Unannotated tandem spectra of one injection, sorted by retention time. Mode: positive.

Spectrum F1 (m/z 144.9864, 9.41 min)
• 103.957=70
• 114.963=32
• 121.966=999
• 131.961=640
• 133.958=47

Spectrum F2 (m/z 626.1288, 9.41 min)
• 245.936=44
• 287.951=33
• 540.006=36
• 541.009=57
• 622.030=134
• 623.031=999
• 624.034=217

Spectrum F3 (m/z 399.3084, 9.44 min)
• 115.960=58
• 117.960=182
• 123.042=52
• 133.968=58
• 139.079=46
• 165.136=55
• 182.067=84
• 191.122=49
• 193.000=46
• 196.060=72
• 214.937=49
• 215.017=52
• 229.919=116
• 233.077=55
• 267.087=58
• 296.110=107
• 309.964=52
• 335.942=67
• 354.049=78
• 358.994=67
• 378.001=240
• 382.400=64
• 393.969=75
• 397.022=81
• 397.204=49
• 397.239=61
• 397.301=127
• 399.307=999

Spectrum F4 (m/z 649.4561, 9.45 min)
• 135.081=419
• 157.102=376
• 175.095=365
• 175.136=365
• 175.156=269
• 184.132=301
• 185.114=269
• 202.040=312
• 204.155=312
• 212.994=269
• 234.180=355
• 258.147=290
• 264.265=322
• 297.022=365
• 309.275=365
• 317.167=398
• 364.256=312
• 438.281=269
• 485.840=290
• 586.048=269
• 600.507=580
• 604.997=279
• 634.539=301
• 643.742=290
• 646.937=301
• 647.363=999
• 647.441=591
• 647.776=505

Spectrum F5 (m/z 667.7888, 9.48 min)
• 117.089=87
• 163.098=73
• 184.070=62
• 190.901=111
• 232.795=92
• 247.819=84
• 298.876=73
• 335.178=65
• 367.257=65
• 372.228=65
• 413.039=79
• 484.169=79
• 517.863=62
• 525.355=125
• 527.008=62
• 629.593=65
• 632.383=109
• 653.612=65
• 660.448=71
• 665.412=62
• 665.459=220
• 665.524=133
• 666.103=62
• 667.791=999

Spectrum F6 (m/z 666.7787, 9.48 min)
• 117.099=539
• 123.042=381
• 161.058=381
• 163.100=381
• 170.189=444
• 173.069=666
• 198.033=666
• 204.093=397
• 204.994=428
• 209.037=412
• 211.098=365
• 213.036=397
• 217.090=444
• 311.292=555
• 327.079=904
• 368.115=412
• 389.196=349
• 429.066=381
• 459.329=365
• 468.818=523
• 497.305=793
• 502.918=412
• 543.292=523
• 554.520=349
• 648.100=460
• 663.456=650
• 664.858=349
• 666.781=999

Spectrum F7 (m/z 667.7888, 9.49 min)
• 151.073=89
• 166.127=137
• 185.119=92
• 186.120=109
• 190.905=103
• 214.128=92
• 215.154=113
• 247.154=116
• 267.179=137
• 268.816=89
• 272.191=85
• 276.130=103
• 291.218=164
• 325.212=85
• 369.303=82
• 383.138=113
• 430.285=85
• 445.254=85
• 496.320=85
• 518.566=92
• 527.328=92
• 553.870=116
• 610.396=89
• 661.454=96
• 665.438=304
• 665.796=154
• 666.130=92
• 667.792=999

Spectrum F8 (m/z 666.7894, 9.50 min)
• 101.068=258
• 149.130=203
• 252.142=219
• 307.117=172
• 313.273=203
• 365.198=219
• 369.238=180
• 383.143=203
• 429.257=203
• 438.263=187
• 439.186=273
• 441.233=180
• 447.294=281
• 455.324=219
• 551.326=390
• 597.282=211
• 599.175=211
• 605.948=195
• 643.644=304
• 648.102=234
• 663.482=382
• 664.250=172
• 664.658=172
• 666.788=999

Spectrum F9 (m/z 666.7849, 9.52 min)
• 117.089=403
• 183.019=419
• 186.124=387
• 195.148=371
• 228.065=354
• 247.157=500
• 273.182=371
• 288.843=403
• 313.200=354
• 319.169=532
• 323.174=483
• 447.278=612
• 487.329=354
• 495.269=612
• 559.344=419
• 563.370=403
• 581.326=403
• 582.367=580
• 597.019=387
• 632.931=435
• 633.948=371
• 640.452=371
• 641.939=693
• 663.451=403
• 664.705=548
• 666.785=999

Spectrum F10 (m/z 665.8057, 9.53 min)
• 81.031=999
• 117.052=508
• 119.081=389
• 137.129=406
• 170.089=389
• 181.088=508
• 204.156=372
• 231.161=474
• 247.831=525
• 264.168=609
• 267.176=508
• 273.111=406
• 331.210=423
• 436.246=576
• 459.145=593
• 493.154=457
• 495.266=474
• 495.323=372
• 500.727=389
• 500.943=423
• 551.318=559
• 583.912=474
• 607.374=559
• 613.936=440
• 621.402=728
• 633.421=372
• 647.300=627
• 664.229=372

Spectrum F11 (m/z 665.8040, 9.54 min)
• 89.060=934
• 101.062=738
• 117.093=695
• 155.075=717
• 209.131=651
• 213.110=521
• 215.143=673
• 235.089=521
• 235.155=717
• 305.859=695
• 307.122=564
• 382.167=608
• 413.231=543
• 479.991=521
• 513.262=521
• 514.819=717
• 529.336=543
• 551.333=586
• 583.399=738
• 628.707=673
• 650.405=825
• 663.463=999
• 663.639=564

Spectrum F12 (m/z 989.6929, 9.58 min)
• 149.135=84
• 289.211=90
• 294.056=87
• 305.148=74
• 307.260=80
• 365.275=90
• 442.372=80
• 455.033=74
• 505.319=80
• 595.440=84
• 627.429=101
• 657.008=74
• 668.843=84
• 696.435=74
• 698.978=90
• 772.518=90
• 773.143=87
• 779.752=77
• 795.558=80
• 820.909=77
• 905.090=80
• 909.140=101
• 910.976=87
• 954.027=77
• 985.759=90
• 985.963=104
• 987.719=158
• 989.690=999

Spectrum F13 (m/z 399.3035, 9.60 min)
• 108.022=59
• 131.071=72
• 137.057=78
• 176.977=81
• 187.103=75
• 229.913=84
• 237.906=62
• 241.073=50
• 270.915=91
• 339.113=53
• 340.174=66
• 343.219=66
• 347.952=109
• 353.956=103
• 354.941=66
• 357.110=78
• 376.963=59
• 397.174=91
• 397.297=72
• 397.375=194
• 399.309=999

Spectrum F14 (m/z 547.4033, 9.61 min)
• 85.099=61
• 113.131=133
• 165.018=108
• 169.084=74
• 177.090=61
• 181.875=51
• 188.047=54
• 193.012=297
• 211.101=54
• 231.057=56
• 231.167=54
• 239.089=51
• 255.114=61
• 256.116=59
• 281.133=51
• 298.356=74
• 305.135=999
• 306.140=256
• 307.151=131
• 311.300=61
• 323.144=151
• 327.119=54
• 327.254=56
• 471.166=59
• 524.913=67
• 544.310=56
• 545.034=67
• 545.343=141

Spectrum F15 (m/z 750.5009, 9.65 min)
• 81.028=100
• 93.071=78
• 125.062=132
• 137.109=106
• 173.076=78
• 180.993=94
• 193.078=150
• 195.147=194
• 221.190=85
• 251.086=128
• 273.184=110
• 284.284=100
• 307.263=125
• 309.282=100
• 318.782=81
• 327.175=94
• 336.974=122
• 389.117=88
• 454.976=85
• 461.294=144
• 487.317=81
• 672.380=106
• 717.127=100
• 746.708=188
• 747.806=103
• 748.022=103
• 748.514=163
• 750.499=999

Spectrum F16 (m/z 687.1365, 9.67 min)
• 157.122=82
• 173.082=88
• 186.119=222
• 190.907=85
• 196.138=94
• 227.809=180
• 247.830=122
• 273.184=82
• 283.130=116
• 307.199=104
• 313.202=85
• 329.174=88
• 351.000=82
• 363.906=82
• 480.263=91
• 549.150=100
• 589.601=88
• 601.688=91
• 671.274=94
• 683.427=137
• 683.493=88
• 684.472=247
• 684.782=140
• 685.331=88
• 685.415=168
• 685.468=305
• 685.549=110
• 687.136=999

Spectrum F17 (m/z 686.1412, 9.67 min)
• 99.079=286
• 117.088=267
• 123.040=184
• 137.111=165
• 139.079=178
• 186.148=267
• 196.100=204
• 197.113=172
• 215.824=184
• 235.126=153
• 253.141=172
• 257.062=153
• 275.048=184
• 289.011=184
• 307.260=153
• 379.713=178
• 391.311=293
• 403.197=178
• 437.283=267
• 459.220=261
• 521.381=159
• 596.737=235
• 682.034=165
• 683.491=312
• 683.676=184
• 684.471=382
• 684.562=242
• 686.132=999

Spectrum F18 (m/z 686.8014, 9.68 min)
• 81.073=94
• 121.047=73
• 173.079=73
• 175.135=137
• 195.807=88
• 247.156=73
• 255.176=104
• 273.190=79
• 280.851=79
• 330.214=91
• 355.301=82
• 363.145=91
• 408.265=110
• 409.264=79
• 480.008=110
• 517.358=116
• 557.290=76
• 604.200=88
• 663.450=85
• 674.334=85
• 677.044=100
• 684.407=113
• 684.474=189
• 684.613=82
• 684.660=88
• 684.961=198
• 685.130=100
• 686.798=999

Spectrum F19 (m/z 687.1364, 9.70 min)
• 137.106=65
• 181.110=56
• 190.895=62
• 206.130=51
• 215.150=53
• 233.178=75
• 264.168=55
• 276.173=53
• 289.939=67
• 307.262=55
• 309.278=60
• 322.235=72
• 337.112=53
• 341.122=51
• 343.897=56
• 403.254=65
• 404.271=53
• 447.291=53
• 504.326=63
• 546.362=53
• 619.889=62
• 670.367=51
• 684.464=294
• 684.961=87
• 685.448=221
• 685.569=89
• 687.138=999

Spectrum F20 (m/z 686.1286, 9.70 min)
• 108.087=103
• 116.088=129
• 166.127=107
• 173.073=124
• 210.054=141
• 215.142=171
• 217.106=99
• 241.966=120
• 247.158=116
• 267.175=137
• 286.856=120
• 330.838=133
• 335.219=99
• 354.372=124
• 437.276=141
• 470.998=124
• 476.933=120
• 507.266=107
• 514.298=129
• 582.387=129
• 610.831=137
• 629.373=116
• 683.007=141
• 683.388=129
• 683.466=116
• 684.459=999
• 686.119=845

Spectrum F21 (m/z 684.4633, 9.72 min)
• 140.048=246
• 154.102=336
• 157.122=213
• 160.130=229
• 216.144=336
• 347.148=254
• 366.916=311
• 421.954=229
• 429.278=385
• 437.190=237
• 437.780=197
• 448.169=328
• 467.290=205
• 496.813=205
• 503.315=328
• 528.212=254
• 633.695=287
• 641.761=303
• 652.204=279
• 666.218=229
• 678.936=237
• 681.295=328
• 681.465=410
• 682.462=197
• 684.457=999

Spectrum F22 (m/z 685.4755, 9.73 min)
• 81.030=571
• 145.100=500
• 157.118=624
• 180.886=553
• 186.125=500
• 190.902=999
• 215.146=446
• 248.164=571
• 261.140=624
• 264.187=642
• 298.767=535
• 302.205=624
• 305.188=500
• 309.265=464
• 315.823=446
• 389.236=500
• 404.245=660
• 409.264=856
• 437.286=535
• 466.286=517
• 516.819=464
• 559.854=446
• 565.215=464
• 640.271=517
• 682.007=624
• 682.815=607
• 683.483=482

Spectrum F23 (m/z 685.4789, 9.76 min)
• 215.145=634
• 225.107=519
• 261.158=519
• 302.210=672
• 309.698=634
• 316.178=557
• 411.209=577
• 429.169=634
• 437.273=500
• 438.792=615
• 456.355=615
• 461.376=557
• 485.989=596
• 516.864=519
• 612.910=519
• 617.890=557
• 624.972=557
• 634.552=596
• 656.280=634
• 674.988=538
• 681.969=634
• 682.059=596
• 683.516=999

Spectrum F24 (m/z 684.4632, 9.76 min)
• 137.059=320
• 204.163=440
• 267.173=373
• 301.213=413
• 325.221=493
• 332.223=360
• 367.177=373
• 387.242=373
• 389.256=320
• 400.164=386
• 404.244=333
• 423.036=306
• 458.748=546
• 487.832=373
• 489.330=320
• 505.363=320
• 525.348=440
• 584.293=306
• 608.942=373
• 643.113=480
• 666.413=320
• 680.979=333
• 681.513=320
• 682.455=440
• 682.511=586
• 684.457=999

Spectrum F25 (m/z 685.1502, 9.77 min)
• 81.027=653
• 117.091=576
• 175.126=538
• 181.076=500
• 188.063=538
• 213.119=557
• 215.147=999
• 233.177=749
• 281.182=576
• 283.124=557
• 291.217=692
• 366.845=672
• 389.251=615
• 409.265=883
• 496.858=883
• 526.090=576
• 624.313=538
• 647.950=749
• 648.898=672
• 677.426=749
• 681.459=845
• 682.078=538
• 683.203=807
• 683.446=634
• 683.483=749

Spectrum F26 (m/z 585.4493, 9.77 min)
• 80.945=58
• 162.963=64
• 169.170=74
• 179.070=112
• 193.090=74
• 195.093=86
• 203.050=61
• 213.041=109
• 237.106=80
• 238.082=80
• 243.155=74
• 249.893=64
• 254.931=77
• 261.134=61
• 268.106=67
• 283.281=70
• 288.926=86
• 324.339=64
• 337.984=67
• 389.197=67
• 435.241=67
• 476.997=64
• 506.540=83
• 542.001=64
• 555.842=77
• 558.014=397
• 583.721=118
• 585.456=999

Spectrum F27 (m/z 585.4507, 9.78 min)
• 80.947=59
• 89.059=64
• 158.970=81
• 180.076=54
• 185.066=67
• 218.081=81
• 245.936=67
• 253.101=54
• 267.143=78
• 283.265=89
• 290.931=54
• 295.264=64
• 330.947=62
• 334.950=59
• 338.167=67
• 344.984=54
• 367.211=99
• 473.259=67
• 529.375=70
• 537.981=54
• 545.030=64
• 558.018=244
• 582.873=107
• 583.186=70
• 583.270=110
• 583.332=70
• 583.391=175
• 585.446=999

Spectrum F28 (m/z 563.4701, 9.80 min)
• 90.975=100
• 153.055=84
• 162.910=105
• 163.034=78
• 163.108=65
• 181.113=62
• 197.074=67
• 209.118=686
• 212.993=76
• 219.094=67
• 237.112=999
• 239.052=62
• 282.277=92
• 283.287=81
• 293.173=275
• 299.038=122
• 302.024=59
• 323.034=67
• 333.983=65
• 353.115=92
• 361.203=67
• 507.400=219
• 508.403=124
• 560.526=162
• 560.970=62
• 561.261=84
• 561.402=113
• 563.464=359

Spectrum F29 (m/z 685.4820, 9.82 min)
• 99.083=833
• 125.069=770
• 203.097=624
• 204.153=603
• 209.053=583
• 229.143=603
• 233.139=999
• 244.164=937
• 280.964=853
• 315.191=853
• 329.880=666
• 389.220=645
• 389.254=562
• 400.258=583
• 418.804=583
• 507.016=603
• 525.362=770
• 586.733=707
• 641.942=624
• 674.643=562
• 683.332=707

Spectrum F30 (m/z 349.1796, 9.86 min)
• 154.011=56
• 217.119=40
• 219.094=47
• 257.977=40
• 272.187=63
• 280.163=47
• 282.974=115
• 289.144=44
• 289.167=37
• 291.078=37
• 331.188=49
• 347.186=75
• 349.184=999

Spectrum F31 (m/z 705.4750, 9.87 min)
• 186.124=206
• 190.901=354
• 239.140=180
• 247.158=180
• 278.936=193
• 322.213=200
• 336.723=193
• 364.265=206
• 419.923=258
• 441.274=180
• 554.865=232
• 583.905=206
• 612.406=180
• 628.954=200
• 642.431=200
• 686.794=374
• 687.135=412
• 687.474=226
• 691.291=180
• 695.443=206
• 702.404=232
• 702.492=406
• 703.105=219
• 703.447=354
• 703.494=477
• 703.968=232
• 705.485=999

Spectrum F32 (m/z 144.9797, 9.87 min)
• 102.079=35
• 121.965=999
• 122.969=55
• 131.961=801
• 133.952=55
• 144.983=250

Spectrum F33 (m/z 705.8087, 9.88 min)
• 80.947=167
• 189.003=162
• 191.004=162
• 203.056=251
• 215.176=209
• 247.827=136
• 265.160=188
• 272.173=314
• 306.207=136
• 310.003=178
• 331.734=157
• 351.231=178
• 387.210=157
• 412.748=152
• 435.287=392
• 437.293=157
• 467.481=152
• 473.979=235
• 639.476=199
• 670.452=193
• 677.476=146
• 702.484=241
• 702.721=193
• 702.817=167
• 703.515=146
• 703.564=209
• 704.159=283
• 705.806=999

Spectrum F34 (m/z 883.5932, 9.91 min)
• 173.083=74
• 177.152=121
• 217.108=148
• 295.112=84
• 310.280=80
• 347.000=77
• 347.275=77
• 574.290=96
• 653.031=80
• 695.437=99
• 711.485=80
• 768.528=114
• 776.955=84
• 792.008=102
• 801.050=77
• 804.531=170
• 805.036=114
• 807.062=96
• 818.057=114
• 847.488=124
• 848.235=105
• 855.585=121
• 860.362=77
• 880.601=77
• 881.066=179
• 881.107=167
• 881.612=93
• 883.584=999

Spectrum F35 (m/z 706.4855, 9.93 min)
• 173.154=54
• 186.125=54
• 190.904=98
• 197.081=49
• 203.053=95
• 248.166=49
• 273.177=51
• 292.305=49
• 309.296=62
• 319.205=52
• 331.734=57
• 390.928=52
• 410.275=74
• 457.358=51
• 545.397=59
• 590.755=57
• 631.431=57
• 639.204=49
• 641.929=60
• 683.949=49
• 684.845=66
• 698.468=49
• 703.346=62
• 703.995=71
• 704.427=65
• 704.514=79
• 704.832=52
• 706.482=999

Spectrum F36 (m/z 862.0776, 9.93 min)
• 175.132=76
• 217.097=90
• 219.111=81
• 221.140=67
• 237.115=84
• 287.165=121
• 290.148=67
• 305.151=90
• 309.278=146
• 323.158=90
• 550.695=104
• 583.900=107
• 646.269=104
• 655.036=73
• 745.494=79
• 774.532=95
• 805.053=98
• 805.906=79
• 814.911=70
• 824.726=90
• 826.529=84
• 828.067=70
• 832.064=76
• 858.271=140
• 858.532=115
• 859.065=70
• 859.597=98
• 862.081=999

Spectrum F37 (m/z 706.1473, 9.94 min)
• 213.118=43
• 235.107=42
• 247.159=45
• 258.160=43
• 272.700=45
• 273.705=47
• 302.711=39
• 307.707=39
• 383.253=40
• 439.285=55
• 467.321=71
• 496.332=39
• 554.887=58
• 571.057=51
• 600.742=40
• 612.419=46
• 661.440=48
• 699.164=71
• 703.487=62
• 703.608=55
• 704.160=78
• 704.498=82
• 706.150=999

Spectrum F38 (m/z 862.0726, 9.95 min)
• 251.043=138
• 309.276=344
• 369.252=141
• 379.170=110
• 400.262=134
• 437.300=155
• 519.216=93
• 575.124=103
• 620.755=131
• 656.422=93
• 680.951=100
• 695.419=141
• 731.297=138
• 741.452=93
• 783.031=296
• 784.023=117
• 792.001=121
• 804.516=145
• 844.597=117
• 850.582=114
• 851.072=96
• 853.580=96
• 859.092=131
• 859.240=110
• 859.589=200
• 859.888=138
• 860.549=186
• 862.073=999

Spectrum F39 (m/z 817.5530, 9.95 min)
• 117.952=70
• 123.039=112
• 171.095=70
• 175.133=79
• 197.077=79
• 273.187=85
• 309.277=330
• 310.286=79
• 319.255=79
• 335.175=94
• 378.013=73
• 386.228=73
• 391.187=73
• 420.811=85
• 433.262=73
• 484.254=88
• 529.311=148
• 593.405=85
• 739.974=73
• 744.832=85
• 757.827=94
• 781.552=109
• 782.490=85
• 791.531=73
• 814.040=115
• 815.198=76
• 815.592=130
• 817.543=999

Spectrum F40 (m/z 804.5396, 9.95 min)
• 155.104=70
• 182.083=73
• 211.093=70
• 220.900=73
• 221.067=88
• 226.944=91
• 237.100=70
• 267.178=112
• 271.114=73
• 277.143=97
• 283.154=100
• 289.033=70
• 309.276=85
• 379.218=85
• 462.810=88
• 480.216=76
• 511.843=70
• 581.266=85
• 588.928=85
• 619.943=94
• 656.966=79
• 726.039=79
• 757.713=70
• 801.297=88
• 802.520=76
• 802.556=76
• 803.018=103
• 804.537=999

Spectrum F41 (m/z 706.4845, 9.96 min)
• 99.079=63
• 175.131=48
• 203.146=41
• 267.175=59
• 281.927=36
• 293.208=34
• 322.219=41
• 336.722=37
• 351.866=37
• 369.292=67
• 415.941=33
• 479.370=35
• 507.353=35
• 612.409=43
• 641.921=35
• 652.625=33
• 662.026=44
• 703.483=79
• 703.827=38
• 703.997=35
• 706.485=999

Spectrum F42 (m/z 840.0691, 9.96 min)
• 81.070=58
• 174.015=65
• 190.900=54
• 193.075=67
• 239.235=54
• 249.056=49
• 295.155=54
• 309.272=130
• 329.122=65
• 575.060=63
• 622.117=78
• 623.031=54
• 706.148=54
• 725.990=56
• 750.898=83
• 754.052=54
• 758.973=60
• 760.519=121
• 761.006=112
• 783.037=56
• 836.015=54
• 836.525=54
• 837.102=65
• 837.585=114
• 837.935=65
• 838.089=54
• 838.542=63
• 840.064=999

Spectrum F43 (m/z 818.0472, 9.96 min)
• 133.064=41
• 186.120=52
• 234.955=46
• 255.147=48
• 292.237=41
• 309.200=41
• 309.278=189
• 310.288=43
• 349.283=61
• 351.223=61
• 424.316=73
• 429.280=46
• 454.970=43
• 496.341=45
• 512.667=68
• 554.358=48
• 583.394=45
• 613.422=45
• 650.921=41
• 664.881=43
• 671.453=43
• 706.154=43
• 726.351=52
• 752.435=46
• 783.024=59
• 783.065=61
• 816.540=109
• 818.051=999

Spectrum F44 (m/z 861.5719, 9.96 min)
• 222.049=51
• 254.181=59
• 283.264=45
• 309.277=138
• 335.298=61
• 369.161=67
• 403.329=65
• 465.844=55
• 484.343=47
• 490.862=47
• 495.243=73
• 579.062=55
• 637.225=51
• 728.477=61
• 773.525=95
• 774.916=47
• 775.012=51
• 782.292=47
• 782.495=100
• 783.027=57
• 805.035=51
• 805.534=47
• 817.572=47
• 851.602=61
• 857.657=87
• 859.095=71
• 859.543=51
• 861.573=999

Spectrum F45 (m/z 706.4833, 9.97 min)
• 157.095=42
• 233.173=39
• 248.167=36
• 253.849=36
• 264.168=42
• 273.180=35
• 293.192=79
• 302.712=47
• 307.697=39
• 337.209=36
• 363.919=34
• 367.195=36
• 474.304=37
• 682.305=40
• 703.488=48
• 703.989=73
• 704.152=38
• 704.496=87
• 704.677=54
• 706.485=999

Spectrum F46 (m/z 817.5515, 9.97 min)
• 99.087=61
• 133.091=56
• 196.102=56
• 239.061=75
• 283.247=63
• 283.267=80
• 309.168=106
• 309.278=275
• 310.261=56
• 403.062=75
• 474.310=99
• 612.419=73
• 632.838=73
• 651.233=63
• 705.794=63
• 706.529=87
• 720.477=82
• 735.020=61
• 782.062=63
• 784.522=80
• 787.172=82
• 806.558=73
• 813.539=110
• 814.531=103
• 814.695=92
• 814.897=89
• 815.598=94
• 817.552=999

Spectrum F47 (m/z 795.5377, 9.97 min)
• 89.063=60
• 117.067=85
• 119.956=53
• 139.083=75
• 192.100=56
• 218.032=80
• 235.048=56
• 265.245=58
• 283.268=102
• 283.840=58
• 295.115=58
• 309.266=60
• 310.314=63
• 367.194=77
• 401.789=99
• 722.474=94
• 724.890=85
• 740.015=53
• 747.525=68
• 760.493=58
• 761.516=53
• 776.366=60
• 791.548=150
• 792.019=121
• 792.835=70
• 793.023=131
• 793.557=218
• 795.535=999

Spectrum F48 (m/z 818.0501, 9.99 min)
• 83.086=56
• 115.078=39
• 137.109=49
• 154.954=41
• 309.278=180
• 356.987=47
• 368.204=41
• 409.262=54
• 412.975=45
• 418.879=39
• 575.352=43
• 731.177=39
• 737.476=47
• 738.478=117
• 738.993=64
• 761.046=66
• 767.060=47
• 782.057=41
• 782.527=40
• 783.038=52
• 807.564=70
• 814.021=53
• 814.571=69
• 815.059=96
• 815.197=48
• 815.562=79
• 815.885=53
• 818.047=999

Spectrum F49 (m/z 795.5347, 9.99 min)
• 156.988=36
• 181.081=42
• 232.977=43
• 267.177=40
• 306.001=37
• 309.278=146
• 310.277=59
• 373.247=37
• 474.943=42
• 514.831=40
• 548.367=37
• 553.341=37
• 575.054=40
• 629.411=45
• 717.478=36
• 738.989=43
• 740.056=39
• 772.785=40
• 784.526=39
• 792.554=102
• 792.804=49
• 792.850=39
• 793.057=99
• 793.514=65
• 793.557=55
• 793.740=55
• 793.919=37
• 795.526=999

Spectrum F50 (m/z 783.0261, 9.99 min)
• 124.080=74
• 158.092=79
• 163.071=82
• 229.155=66
• 231.118=87
• 255.114=64
• 275.120=77
• 309.280=210
• 322.796=74
• 349.178=64
• 373.119=69
• 376.955=77
• 380.253=69
• 423.200=61
• 426.009=66
• 494.057=95
• 511.328=61
• 556.333=69
• 566.885=61
• 614.353=77
• 704.549=72
• 706.149=66
• 757.396=66
• 757.502=64
• 779.544=107
• 780.540=146
• 781.047=110
• 783.029=999

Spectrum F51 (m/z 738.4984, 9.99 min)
• 75.055=99
• 101.096=103
• 117.095=133
• 123.047=156
• 125.132=91
• 169.113=87
• 197.076=80
• 211.098=114
• 271.847=110
• 283.262=156
• 291.115=118
• 309.285=122
• 335.180=106
• 349.181=91
• 405.216=103
• 475.303=106
• 487.321=118
• 496.344=80
• 507.379=95
• 645.483=125
• 669.965=84
• 676.681=106
• 735.409=110
• 735.495=118
• 736.499=137
• 736.533=175
• 736.981=91
• 738.501=999
